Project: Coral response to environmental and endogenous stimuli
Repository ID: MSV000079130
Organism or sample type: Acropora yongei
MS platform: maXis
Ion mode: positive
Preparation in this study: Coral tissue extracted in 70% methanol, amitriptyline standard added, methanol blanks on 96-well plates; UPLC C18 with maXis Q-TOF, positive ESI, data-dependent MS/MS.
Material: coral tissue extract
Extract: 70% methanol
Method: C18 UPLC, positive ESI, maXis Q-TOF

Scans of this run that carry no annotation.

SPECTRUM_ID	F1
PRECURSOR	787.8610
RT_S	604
135.0016 (269)
158.9667 (163)
226.9513 (1000)
300.1182 (163)
362.9265 (296)
379.9240 (241)
444.7838 (169)
447.8878 (230)
477.2937 (177)
498.9019 (213)
515.8717 (213)
582.8768 (299)
584.8992 (161)
651.8520 (230)
//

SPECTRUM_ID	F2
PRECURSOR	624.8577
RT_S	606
158.9663 (358)
197.9787 (223)
200.9495 (197)
216.9225 (777)
217.9247 (182)
218.1274 (219)
226.9529 (1000)
272.9788 (241)
340.3415 (193)
352.8953 (226)
376.8984 (234)
420.1520 (201)
462.9029 (201)
622.3969 (197)
//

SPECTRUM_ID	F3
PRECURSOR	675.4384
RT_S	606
158.9632 (283)
200.9526 (1000)
226.9479 (378)
227.9713 (225)
265.9617 (151)
332.9150 (156)
336.8336 (172)
336.9279 (415)
378.9029 (286)
396.8334 (172)
404.8300 (175)
405.9079 (167)
582.8735 (161)
636.5686 (175)
//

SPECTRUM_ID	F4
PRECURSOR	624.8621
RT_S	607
158.9706 (193)
200.9516 (279)
216.9249 (484)
217.9426 (351)
226.9516 (1000)
268.9705 (187)
270.9826 (313)
284.9146 (180)
336.9250 (263)
352.9012 (209)
420.8813 (187)
430.9161 (244)
587.3466 (199)
623.2574 (215)
//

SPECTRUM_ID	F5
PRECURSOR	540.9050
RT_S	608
135.0027 (135)
158.9597 (133)
200.9530 (1000)
222.9330 (141)
226.9509 (432)
265.9588 (123)
270.9749 (133)
295.1462 (138)
341.0652 (125)
374.9306 (120)
399.8716 (125)
538.5931 (138)
538.7963 (133)
539.3369 (128)
//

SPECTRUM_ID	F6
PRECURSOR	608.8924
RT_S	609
151.1465 (93)
158.9621 (183)
181.9520 (105)
200.9511 (1000)
226.9499 (223)
252.8840 (90)
255.2250 (93)
268.9329 (95)
273.1166 (86)
326.9064 (93)
336.8544 (95)
336.9258 (193)
362.9161 (92)
522.8349 (93)
//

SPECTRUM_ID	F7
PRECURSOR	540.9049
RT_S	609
129.9914 (105)
135.0028 (120)
140.0351 (116)
158.9620 (103)
181.0832 (129)
200.9531 (1000)
226.9520 (212)
271.9831 (97)
278.9791 (122)
353.2191 (118)
410.8335 (140)
470.3266 (109)
539.2668 (107)
539.3823 (118)
//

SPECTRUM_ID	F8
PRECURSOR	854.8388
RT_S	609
158.9661 (214)
226.9519 (1000)
283.3004 (208)
311.9295 (327)
362.9412 (170)
378.9394 (230)
380.8725 (179)
430.9175 (371)
446.8971 (296)
447.9169 (343)
472.9115 (176)
515.8913 (230)
579.8999 (208)
650.7802 (176)
//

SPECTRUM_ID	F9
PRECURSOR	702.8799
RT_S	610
158.9627 (75)
226.9514 (1000)
284.9640 (58)
289.0977 (42)
294.9409 (212)
332.8993 (54)
362.9253 (234)
374.9489 (47)
397.1690 (44)
411.8624 (43)
430.9641 (43)
498.8973 (45)
528.2590 (50)
583.4794 (44)
//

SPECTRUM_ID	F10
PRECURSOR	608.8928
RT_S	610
132.9899 (107)
158.9707 (130)
176.0621 (118)
200.0418 (103)
200.9508 (1000)
226.9535 (402)
268.9309 (134)
270.9768 (179)
291.8587 (118)
312.8402 (111)
337.0078 (152)
337.8486 (103)
375.9592 (111)
605.4188 (107)
//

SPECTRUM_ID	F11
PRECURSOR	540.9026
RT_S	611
131.0736 (176)
132.9860 (447)
135.0020 (158)
171.9667 (173)
200.9550 (1000)
226.9500 (231)
264.9201 (156)
268.0683 (176)
275.1659 (158)
336.9311 (153)
404.1402 (161)
437.1881 (156)
452.3056 (153)
506.2939 (156)
//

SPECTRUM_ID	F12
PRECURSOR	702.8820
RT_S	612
158.9632 (156)
193.1824 (62)
226.9502 (1000)
263.1312 (62)
294.9370 (152)
359.8643 (62)
362.9263 (110)
369.8975 (72)
420.9010 (65)
430.9120 (121)
447.9218 (59)
458.2835 (63)
498.8864 (65)
582.7796 (69)
//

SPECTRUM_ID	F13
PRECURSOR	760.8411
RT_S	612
207.1459 (161)
216.9210 (328)
226.9500 (1000)
284.9902 (156)
336.9281 (188)
352.9009 (331)
353.9251 (167)
354.8970 (219)
401.2318 (178)
420.8862 (158)
502.8765 (150)
531.8774 (153)
655.2176 (148)
757.6497 (150)
//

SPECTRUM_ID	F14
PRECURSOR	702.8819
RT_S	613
158.9641 (108)
159.0022 (66)
159.9648 (52)
197.0807 (51)
226.9523 (1000)
227.9601 (57)
294.9395 (87)
326.8958 (50)
362.9294 (131)
367.1864 (54)
404.9294 (53)
430.9156 (100)
466.8674 (70)
473.9203 (53)
//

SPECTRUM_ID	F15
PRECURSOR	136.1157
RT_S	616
53.9847 (45)
93.0696 (46)
106.0648 (365)
107.0701 (95)
107.0851 (44)
118.0653 (135)
119.0699 (40)
120.0808 (461)
121.0889 (1000)
122.0906 (176)
124.0717 (45)
133.0959 (42)
134.0954 (231)
136.1127 (540)
//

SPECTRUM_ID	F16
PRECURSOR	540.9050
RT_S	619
132.9903 (144)
200.9529 (1000)
201.9576 (157)
226.9536 (336)
265.9560 (276)
268.9358 (226)
270.9690 (159)
336.9258 (833)
337.9408 (137)
404.9136 (187)
428.9851 (147)
447.8947 (209)
501.8717 (129)
502.8709 (147)
//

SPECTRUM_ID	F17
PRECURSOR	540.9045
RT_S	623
132.9854 (167)
134.9978 (267)
158.9644 (251)
180.9010 (174)
184.8924 (206)
197.9821 (228)
200.9548 (1000)
201.1072 (167)
226.9561 (428)
244.9370 (177)
252.8742 (199)
286.0401 (196)
336.9277 (280)
539.2385 (183)
//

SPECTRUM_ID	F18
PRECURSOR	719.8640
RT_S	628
158.9633 (303)
174.9493 (159)
200.9506 (282)
226.9514 (1000)
243.9422 (238)
270.9628 (165)
362.9168 (167)
362.9913 (167)
378.9113 (219)
380.9539 (217)
396.9149 (170)
430.9249 (321)
447.8992 (165)
657.8040 (167)
//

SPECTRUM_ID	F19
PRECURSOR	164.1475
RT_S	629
91.0566 (170)
93.0706 (101)
99.9602 (105)
107.0724 (98)
120.0803 (230)
121.0890 (155)
132.0802 (99)
134.0974 (808)
135.1035 (1000)
136.1050 (215)
146.0993 (104)
148.1118 (234)
149.1184 (269)
164.1438 (366)
//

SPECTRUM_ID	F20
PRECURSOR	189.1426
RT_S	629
93.0693 (131)
106.9077 (161)
117.0733 (140)
129.0693 (122)
134.0961 (1000)
144.0742 (122)
148.1074 (202)
149.1192 (623)
150.1223 (138)
158.0972 (120)
173.1066 (184)
174.1236 (140)
175.1178 (120)
189.1387 (214)
//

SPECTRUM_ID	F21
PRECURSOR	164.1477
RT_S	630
91.0511 (51)
105.0680 (53)
107.0747 (68)
108.0841 (55)
118.0640 (62)
120.0807 (132)
133.1646 (51)
134.0955 (639)
135.1045 (1000)
136.1071 (152)
146.0945 (55)
147.0929 (59)
148.1142 (144)
149.1177 (285)
//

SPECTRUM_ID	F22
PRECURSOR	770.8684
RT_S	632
158.9635 (112)
160.9704 (89)
226.9511 (1000)
272.7086 (86)
294.9401 (204)
295.9392 (101)
296.9432 (76)
309.9884 (89)
362.9225 (394)
363.9377 (111)
364.9392 (78)
429.2518 (75)
430.9149 (211)
507.2660 (79)
//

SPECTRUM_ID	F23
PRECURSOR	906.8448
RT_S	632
158.9656 (338)
200.9481 (193)
226.9499 (1000)
227.9494 (180)
270.9772 (351)
294.9402 (400)
336.9274 (239)
362.9220 (790)
430.9133 (308)
431.9150 (285)
498.8972 (734)
566.8864 (535)
634.8751 (236)
770.8556 (193)
//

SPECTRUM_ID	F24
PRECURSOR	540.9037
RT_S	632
98.1084 (212)
129.9799 (161)
135.0172 (155)
158.9679 (173)
167.0617 (170)
200.9523 (1000)
226.9522 (446)
265.9608 (333)
269.9745 (233)
294.1820 (167)
304.2650 (212)
307.1183 (170)
336.9268 (588)
447.9144 (158)
//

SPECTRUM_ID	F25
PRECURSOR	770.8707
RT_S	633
158.9647 (176)
160.9688 (96)
226.9501 (1000)
227.9517 (108)
294.9301 (394)
362.9242 (411)
421.8865 (82)
430.9104 (508)
502.3682 (67)
544.8989 (83)
566.8004 (68)
570.8825 (119)
613.5039 (72)
713.6420 (67)
//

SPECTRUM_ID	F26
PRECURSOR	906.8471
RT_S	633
158.9649 (242)
175.1280 (152)
226.9493 (568)
242.9189 (193)
362.9247 (861)
363.9406 (283)
430.9145 (1000)
498.9008 (804)
500.8884 (177)
566.8770 (451)
607.7746 (163)
702.8640 (168)
732.8074 (160)
770.8645 (177)
//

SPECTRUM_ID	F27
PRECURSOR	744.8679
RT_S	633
226.9543 (274)
265.9536 (333)
294.9349 (164)
336.9276 (309)
401.9494 (169)
404.9116 (261)
430.9167 (215)
469.9250 (312)
472.8995 (1000)
475.9305 (196)
498.8882 (180)
540.8848 (167)
591.8464 (199)
608.8806 (323)
//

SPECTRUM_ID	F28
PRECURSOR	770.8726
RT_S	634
90.9788 (82)
226.9515 (1000)
227.9612 (79)
228.9478 (69)
270.9804 (82)
294.9403 (152)
295.9436 (82)
362.9268 (592)
430.9127 (227)
437.7832 (69)
472.8939 (70)
495.9132 (70)
498.8995 (186)
638.8574 (87)
//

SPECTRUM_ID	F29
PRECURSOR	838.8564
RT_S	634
107.9680 (83)
158.9658 (130)
226.9525 (741)
265.9574 (87)
273.0404 (76)
294.9427 (173)
296.9429 (76)
362.9267 (410)
363.9364 (83)
422.8882 (90)
430.9145 (1000)
431.9192 (106)
498.9008 (175)
499.8966 (114)
//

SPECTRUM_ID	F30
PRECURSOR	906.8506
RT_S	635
158.9642 (193)
159.0344 (93)
226.9505 (319)
294.9408 (122)
362.9274 (415)
363.9283 (160)
430.9102 (1000)
431.9192 (142)
498.9008 (374)
499.8298 (91)
566.8887 (215)
598.8644 (107)
689.8309 (106)
817.7988 (104)
//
